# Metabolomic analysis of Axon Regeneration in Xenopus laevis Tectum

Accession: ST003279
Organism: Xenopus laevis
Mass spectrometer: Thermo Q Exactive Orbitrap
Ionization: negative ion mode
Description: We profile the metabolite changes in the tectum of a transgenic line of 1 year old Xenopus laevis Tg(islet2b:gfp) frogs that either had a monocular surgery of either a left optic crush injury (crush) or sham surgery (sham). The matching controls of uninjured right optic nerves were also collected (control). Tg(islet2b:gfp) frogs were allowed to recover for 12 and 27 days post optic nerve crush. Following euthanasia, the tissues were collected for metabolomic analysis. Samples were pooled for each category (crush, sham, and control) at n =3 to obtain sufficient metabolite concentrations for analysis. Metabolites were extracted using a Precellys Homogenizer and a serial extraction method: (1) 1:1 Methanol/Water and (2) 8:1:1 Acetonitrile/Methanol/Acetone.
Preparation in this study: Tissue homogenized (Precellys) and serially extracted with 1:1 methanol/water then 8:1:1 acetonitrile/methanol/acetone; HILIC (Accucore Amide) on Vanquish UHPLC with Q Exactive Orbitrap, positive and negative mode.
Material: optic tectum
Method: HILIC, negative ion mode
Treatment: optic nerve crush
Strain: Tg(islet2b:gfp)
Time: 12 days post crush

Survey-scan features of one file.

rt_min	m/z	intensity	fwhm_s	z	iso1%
0.06	159.869	2.5e4	3	-	-
0.06	137.008	5.1e3	4	-	-
0.10	201.802	8.7e4	7	-	-
0.10	193.815	4.3e4	7	-	-
0.10	157.870	4.0e4	6	-	-
0.10	178.880	2.0e4	6	-	-
0.10	198.808	1.7e4	7	-	-
0.10	257.819	1.5e4	6	-	-
0.10	172.091	9.1e3	8	-	-
0.10	218.817	8.9e3	6	-	-
0.10	220.814	8.7e3	7	-	-
0.10	222.080	8.6e3	7	-	-
0.10	236.096	7.6e3	4	-	-
0.10	439.685	5.1e3	5	-	-
0.10	441.682	4.6e3	6	-	-
0.12	138.859	9.5e4	4	-	-
0.12	223.798	9.2e4	5	1	15
0.12	189.858	8.3e4	4	-	-
0.12	157.872	7.8e4	7	-	-
0.12	170.870	6.1e4	4	-	-
0.12	305.964	5.2e4	5	-	-
0.12	307.961	4.6e4	4	-	-
0.12	386.075	3.8e4	7	1	15
0.12	381.160	3.1e4	6	1	19
0.12	146.938	3.1e4	4	-	-
0.12	159.869	3.1e4	3	-	-
0.12	172.867	3.0e4	10	-	-
0.12	200.119	2.8e4	6	-	-
0.12	138.005	2.6e4	6	-	-
0.12	158.846	2.6e4	5	-	-
0.12	180.972	2.6e4	9	-	-
0.12	391.189	2.4e4	6	1	23
0.12	178.815	2.3e4	4	-	-
0.12	128.959	2.2e4	5	-	-
0.12	135.970	2.1e4	6	-	-
0.12	176.817	1.9e4	5	-	-
0.12	173.084	1.9e4	3	-	-
0.12	298.943	1.9e4	7	-	-
0.12	166.832	1.7e4	4	-	-
0.12	129.975	1.7e4	5	-	-
0.12	118.004	1.6e4	7	-	-
0.12	255.822	1.6e4	5	-	-
0.12	189.931	1.5e4	5	-	-
0.12	191.855	1.3e4	10	-	-
0.12	256.050	1.2e4	7	-	-
0.12	211.065	1.1e4	6	-	-
0.12	345.184	1.0e4	6	-	-
0.12	300.097	1.0e4	7	1	18
0.12	121.003	8.5e3	6	-	-
0.12	226.801	7.1e3	7	-	-
0.12	141.867	6.7e3	7	-	-
0.12	231.071	5.6e3	5	-	-
0.12	207.918	5.5e3	9	-	-
0.13	82.953	1.3e4	12	-	-
0.13	259.001	1.1e4	7	-	-
0.13	98.906	7.6e3	7	-	-
0.15	137.008	4.9e4	5	-	-
0.15	102.956	1.5e4	9	-	-
0.17	248.973	4.9e3	5	-	-
0.19	190.928	1.3e5	4	-	-
0.19	180.899	4.9e4	7	-	-
0.19	105.018	4.7e3	8	-	-
0.22	134.862	1.2e4	4	-	-
0.24	68.994	3.5e4	6	-	-
0.24	156.056	8.6e3	5	-	-
0.27	162.982	7.7e4	13	-	-
0.27	352.073	2.3e4	5	1	11
0.27	148.952	1.9e4	4	-	-
0.29	305.964	1.4e5	7	1	9
0.29	180.899	1.1e5	3	-	-
0.29	82.971	1.1e5	3	-	-
0.29	170.870	1.0e5	5	-	-
0.29	186.103	9.0e4	3	1	13
0.29	214.135	8.8e4	9	1	16
0.29	123.901	8.5e4	3	-	-
0.29	142.896	8.0e4	9	-	-
0.29	227.794	7.2e4	5	1	5
0.29	107.993	7.1e4	5	-	-
0.29	178.815	7.0e4	3	-	-
0.29	180.972	6.8e4	5	-	-
0.29	200.119	6.7e4	9	1	13
0.29	219.097	6.6e4	13	-	-
0.29	172.867	6.4e4	3	-	-
0.29	146.938	5.8e4	5	-	-
0.29	128.959	5.8e4	5	-	-
0.29	189.931	4.6e4	5	-	-
0.29	232.764	4.5e4	6	-	-
0.29	230.766	4.4e4	6	-	-
0.29	176.817	4.4e4	7	-	-
0.29	191.000	4.3e4	7	1	7
0.29	309.959	4.1e4	10	-	-
0.29	129.975	3.7e4	4	-	-
0.29	248.961	3.6e4	5	-	-
0.29	144.894	3.5e4	9	-	-
0.29	234.761	3.4e4	6	-	-
0.29	182.896	3.4e4	5	-	-
0.29	125.899	3.3e4	9	-	-
0.29	235.926	3.1e4	4	-	-
0.29	336.859	3.0e4	7	-	-
0.29	172.084	2.9e4	5	-	-
0.29	258.916	2.6e4	6	-	-
0.29	172.091	2.5e4	6	-	-
0.29	125.898	2.4e4	5	-	-
0.29	214.880	2.1e4	6	-	-
0.29	126.880	2.0e4	6	-	-
0.29	82.953	2.0e4	13	-	-
0.29	326.830	2.0e4	7	-	-
0.29	144.893	1.9e4	13	-	-
0.29	231.932	1.9e4	4	-	-
0.29	316.948	1.8e4	8	-	-
0.29	188.933	1.8e4	6	-	-
0.29	98.906	1.8e4	6	-	-
0.29	152.925	1.7e4	13	-	-
0.29	228.994	1.7e4	13	-	-
0.29	179.902	1.7e4	6	-	-
0.29	209.833	1.6e4	13	-	-
0.29	312.732	1.6e4	9	-	-
0.29	197.889	1.6e4	6	-	-
0.29	196.947	1.5e4	12	-	-
0.29	264.935	1.5e4	10	-	-
0.29	248.887	1.5e4	13	-	-
0.29	246.125	1.5e4	4	-	-
0.29	112.982	1.4e4	14	-	-
0.29	186.001	1.4e4	6	-	-
0.29	335.862	1.3e4	8	-	-
0.29	316.801	1.3e4	8	-	-
0.29	116.927	1.3e4	6	-	-
0.29	181.860	1.2e4	21	-	-
0.29	127.896	1.2e4	6	-	-
0.29	185.865	1.2e4	14	-	-
0.29	179.863	1.2e4	8	-	-
0.29	139.896	1.2e4	6	-	-
0.29	100.904	1.1e4	15	-	-
0.29	146.965	1.1e4	9	-	-
0.29	146.891	9.5e3	16	-	-
0.29	332.922	9.5e3	17	-	-
0.29	215.868	8.8e3	7	-	-
0.29	174.864	8.7e3	12	-	-
0.29	258.047	8.7e3	15	-	-
0.29	255.771	8.6e3	6	-	-
0.29	144.922	8.3e3	6	-	-
0.29	197.963	8.2e3	6	-	-
0.29	267.748	7.9e3	7	-	-
0.29	311.169	7.8e3	6	-	-
0.29	117.018	7.7e3	4	-	-
0.29	225.897	7.6e3	6	-	-
0.29	263.115	7.6e3	10	-	-
0.29	311.956	7.6e3	5	-	-
0.29	384.936	7.4e3	6	-	-
0.29	128.877	7.3e3	24	-	-
0.29	124.954	7.2e3	5	-	-
0.29	100.903	7.2e3	14	-	-
0.29	118.014	7.2e3	14	-	-
0.29	248.802	7.2e3	13	-	-
0.29	104.953	7.2e3	13	-	-
0.29	84.950	6.9e3	13	-	-
0.29	191.928	6.9e3	13	-	-
0.29	159.886	6.5e3	12	-	-
0.29	217.865	6.4e3	7	-	-
0.29	238.932	6.4e3	8	-	-
0.29	161.875	6.3e3	13	-	-
0.29	306.773	6.3e3	10	-	-
0.29	181.899	6.3e3	8	-	-
0.29	168.875	6.2e3	10	-	-
0.29	326.904	6.1e3	10	-	-
0.29	154.923	6.1e3	10	-	-
0.29	169.873	6.1e3	16	-	-
0.29	346.187	6.0e3	6	-	-
0.29	126.935	6.0e3	16	-	-
0.29	212.882	6.0e3	6	-	-
0.29	288.088	5.8e3	5	-	-
0.29	159.878	5.5e3	9	-	-
0.29	318.798	5.4e3	7	-	-
0.29	348.011	5.4e3	15	-	-
0.29	160.867	5.3e3	29	-	-
0.29	308.770	5.2e3	8	-	-
0.29	110.933	5.2e3	6	-	-
0.29	253.773	5.0e3	16	-	-
0.29	789.432	4.9e3	12	-	-
0.29	257.768	4.9e3	8	-	-
0.29	224.077	4.8e3	15	-	-
0.29	250.884	4.7e3	10	-	-
0.29	171.870	4.7e3	26	-	-
0.29	172.027	4.4e3	6	-	-
0.29	182.810	4.4e3	17	-	-
0.31	194.855	5.9e3	28	-	-
0.31	279.056	4.7e3	24	-	-
0.33	190.928	7.4e4	4	1	9
0.33	82.971	6.8e4	4	-	-
0.33	118.930	4.7e3	20	-	-
0.34	177.865	3.9e4	7	-	-
0.34	179.862	2.2e4	22	-	-
0.34	187.894	9.1e3	21	-	-
0.34	173.828	5.2e3	28	-	-
0.36	159.869	7.4e4	8	-	-
0.36	186.103	6.0e4	5	-	-
0.36	144.991	2.8e4	7	-	-
0.36	194.988	2.6e4	9	-	-
0.36	174.094	1.8e4	5	-	-
0.36	300.097	1.3e4	22	-	-
0.36	180.878	1.3e4	5	-	-
0.36	135.019	8.2e3	8	-	-
0.36	259.816	6.3e3	15	-	-
0.36	182.988	5.7e3	25	-	-
0.38	139.001	1.3e5	15	-	-
0.38	189.858	1.1e5	8	-	-
0.38	157.870	9.7e4	12	-	-
0.38	201.802	9.3e4	10	-	-
0.38	162.982	6.7e4	7	-	-
0.38	164.004	6.4e4	16	-	-
0.38	386.075	5.9e4	8	1	13
0.38	205.839	5.4e4	12	-	-
0.38	381.160	5.1e4	8	1	28
0.38	68.994	5.0e4	17	-	-
0.38	105.959	4.9e4	21	-	-
0.38	193.815	4.7e4	4	-	-
0.38	191.000	4.6e4	8	-	-
0.38	207.836	4.2e4	13	-	-
0.38	148.006	4.1e4	13	-	-
0.38	391.189	3.8e4	8	1	25
0.38	158.846	3.5e4	8	-	-
0.38	178.880	3.2e4	8	-	-
0.38	224.803	2.6e4	5	-	-
0.38	256.050	2.5e4	12	-	-
0.38	118.004	2.2e4	22	-	-
0.38	345.184	2.1e4	8	-	-
0.38	328.128	2.0e4	12	1	17
0.38	166.832	1.8e4	14	-	-
0.38	206.012	1.7e4	22	-	-
0.38	260.141	1.5e4	8	-	-
0.38	236.096	1.4e4	9	-	-
0.38	250.112	1.3e4	18	-	-
0.38	232.109	1.3e4	5	-	-
0.38	255.822	1.3e4	8	-	-
0.38	222.080	1.2e4	13	-	-
0.38	418.081	1.2e4	25	1	17
0.38	220.814	1.2e4	6	-	-
0.38	121.003	1.1e4	13	-	-
0.38	314.113	1.1e4	8	-	-
0.38	259.001	1.0e4	21	-	-
0.38	218.817	1.0e4	12	-	-
0.38	203.799	7.7e3	7	-	-
0.38	231.071	7.4e3	5	-	-
0.38	277.131	7.1e3	8	-	-
0.38	249.099	7.0e3	17	-	-
0.38	287.078	7.0e3	10	-	-
0.38	238.858	6.8e3	14	-	-
0.38	321.103	6.4e3	10	-	-
0.38	209.061	6.4e3	8	-	-
0.38	219.090	6.2e3	13	-	-
0.38	165.902	5.7e3	21	-	-
0.38	92.927	5.7e3	10	-	-
0.38	368.084	4.9e3	23	-	-
0.38	595.326	4.5e3	24	-	-
0.40	132.869	2.0e4	7	-	-
0.40	189.931	1.7e4	8	-	-
0.40	172.091	1.4e4	9	-	-
0.40	80.973	8.9e3	7	-	-
0.40	408.179	4.6e3	13	-	-
0.43	138.859	1.2e5	9	-	-
0.43	91.004	2.1e4	10	-	-
0.43	134.867	1.9e4	5	-	-
0.43	134.861	1.4e4	6	-	-
0.43	134.861	1.3e4	8	-	-
0.43	171.831	1.0e4	21	-	-
0.43	210.884	9.4e3	21	-	-
0.43	134.868	8.5e3	7	-	-
0.43	135.019	6.2e3	5	-	-
0.50	164.836	6.1e4	5	-	-
0.52	187.860	8.8e4	8	-	-
0.52	190.928	6.8e4	4	-	-
0.52	189.858	6.4e4	5	-	-
0.52	186.103	4.0e4	9	-	-
0.52	193.815	2.9e4	6	-	-
0.52	180.972	2.8e4	3	-	-
0.52	128.959	2.6e4	4	-	-
0.52	137.008	2.4e4	4	-	-
0.52	135.970	2.0e4	4	-	-
0.52	224.803	1.4e4	9	-	-
0.52	166.832	1.2e4	4	-	-
0.52	136.909	9.3e3	4	-	-
0.53	157.871	8.5e4	8	-	-
0.53	157.870	5.2e4	8	-	-
0.53	214.135	4.7e4	10	-	-
0.53	159.869	3.6e4	7	-	-
0.53	178.880	2.4e4	8	-	-
0.55	168.989	3.9e4	18	-	-
0.55	172.083	1.0e4	12	-	-
0.55	200.871	4.8e3	22	-	-
0.59	164.004	3.9e4	3	-	-
0.59	186.103	3.8e4	5	-	-
0.59	68.994	3.8e4	7	-	-
0.59	177.865	3.0e4	14	-	-
0.59	194.988	2.8e4	15	-	-
0.59	189.857	2.6e4	3	-	-
0.59	169.833	2.6e4	22	-	-
0.59	144.991	2.5e4	14	-	-
0.59	138.005	2.2e4	4	-	-
0.59	178.880	2.1e4	3	-	-
0.59	244.807	2.0e4	23	-	-
0.59	246.805	1.6e4	22	-	-
0.59	180.899	1.3e4	4	-	-
0.59	98.906	9.7e3	4	-	-
0.59	171.830	7.3e3	25	-	-
0.59	100.904	5.8e3	7	-	-
0.60	310.733	6.6e3	12	-	-
0.62	162.982	9.5e4	12	-	-
0.62	298.943	4.2e4	5	-	-
0.62	352.073	2.5e4	5	1	14
0.62	224.983	1.2e4	7	-	-
0.62	248.973	7.3e3	4	-	-
0.64	148.952	5.3e4	4	-	-
0.64	87.002	2.3e4	4	-	-
0.64	84.989	1.5e4	5	-	-
0.64	86.006	7.4e3	4	-	-
0.64	260.099	7.2e3	5	-	-
0.64	355.230	5.2e3	6	-	-
0.66	264.009	1.0e4	4	-	-
0.66	312.731	1.0e4	19	-	-
0.66	271.136	6.8e3	4	-	-
0.67	293.179	5.4e3	5	-	-
0.69	157.871	9.0e4	3	-	-
0.69	190.928	4.9e4	4	-	-
0.69	381.160	3.8e4	5	-	-
0.69	265.148	3.5e4	5	1	12
0.69	307.961	3.1e4	5	-	-
0.69	180.899	3.1e4	5	-	-
0.69	128.959	2.3e4	4	-	-
0.69	173.084	2.0e4	3	-	-
0.69	191.855	1.3e4	6	-	-
0.69	182.896	9.9e3	4	-	-
0.69	222.080	9.1e3	4	-	-
0.69	246.125	5.8e3	8	-	-
0.69	215.073	5.5e3	5	-	-
0.69	196.947	5.3e3	5	-	-
0.69	439.685	4.8e3	5	-	-
0.71	158.990	1.0e5	4	-	-
0.71	139.001	9.1e4	4	-	-
0.71	178.880	7.3e4	12	-	-
0.71	138.859	6.5e4	7	-	-
0.71	164.004	4.7e4	10	-	-
0.71	148.006	4.3e4	16	1	5
0.71	214.135	4.2e4	6	-	-
0.71	186.103	4.1e4	5	-	-
0.71	305.963	3.2e4	7	-	-
0.71	200.119	3.0e4	5	-	-
0.71	105.959	2.7e4	7	-	-
0.71	391.189	2.6e4	5	-	-
0.71	386.075	2.3e4	6	-	-
0.71	123.901	2.0e4	8	-	-
0.71	345.184	1.4e4	5	-	-
0.71	118.004	1.4e4	7	-	-
0.71	250.112	8.2e3	5	-	-
0.71	300.097	7.8e3	6	1	25
0.71	314.113	7.0e3	6	-	-
0.71	231.071	6.8e3	6	-	-
0.71	236.096	6.3e3	6	-	-
0.71	232.109	5.4e3	8	-	-
0.71	121.003	5.1e3	7	-	-
0.73	136.861	7.8e4	6	-	-
0.73	198.808	5.0e4	5	-	-
0.73	187.041	4.6e4	5	1	7
0.73	325.185	2.6e4	4	1	15
0.73	311.169	1.7e4	5	-	-
0.73	339.200	8.3e3	5	-	-
0.73	259.001	7.3e3	6	-	-
0.73	165.902	5.3e3	9	-	-
0.73	121.912	4.8e3	5	-	-
0.74	138.005	1.9e4	7	-	-
0.74	206.012	1.2e4	13	-	-
0.74	195.805	9.3e3	12	-	-
0.74	297.153	6.6e3	6	-	-
0.74	182.996	5.4e3	4	-	-
0.76	207.836	6.1e4	7	-	-
0.76	196.811	5.1e4	6	-	-
0.76	191.000	4.1e4	16	1	5
0.76	316.739	1.3e4	4	-	-
0.76	244.807	1.2e4	10	-	-
0.76	166.004	6.9e3	14	-	-
0.76	291.741	4.7e3	17	-	-
0.78	224.803	3.4e4	7	-	-
0.78	289.744	1.4e4	5	-	-
0.78	287.747	1.4e4	6	-	-
0.78	185.865	1.2e4	4	-	-
0.78	199.800	9.9e3	9	-	-
0.78	137.008	9.3e3	4	-	-
0.80	80.974	9.6e4	17	-	-
0.80	107.993	1.5e4	7	-	-
0.80	214.880	1.3e4	8	-	-
0.80	224.827	9.9e3	14	-	-
0.80	102.956	8.4e3	4	-	-
0.80	316.948	7.9e3	5	-	-
0.80	196.947	7.3e3	4	-	-
0.80	82.953	6.4e3	13	-	-
0.81	190.928	1.0e5	6	-	-
0.81	157.872	9.3e4	10	1	2
0.81	230.766	3.9e4	5	-	-
0.81	220.814	3.8e4	12	-	-
0.81	180.878	3.5e4	12	-	-
0.81	218.817	3.4e4	14	-	-
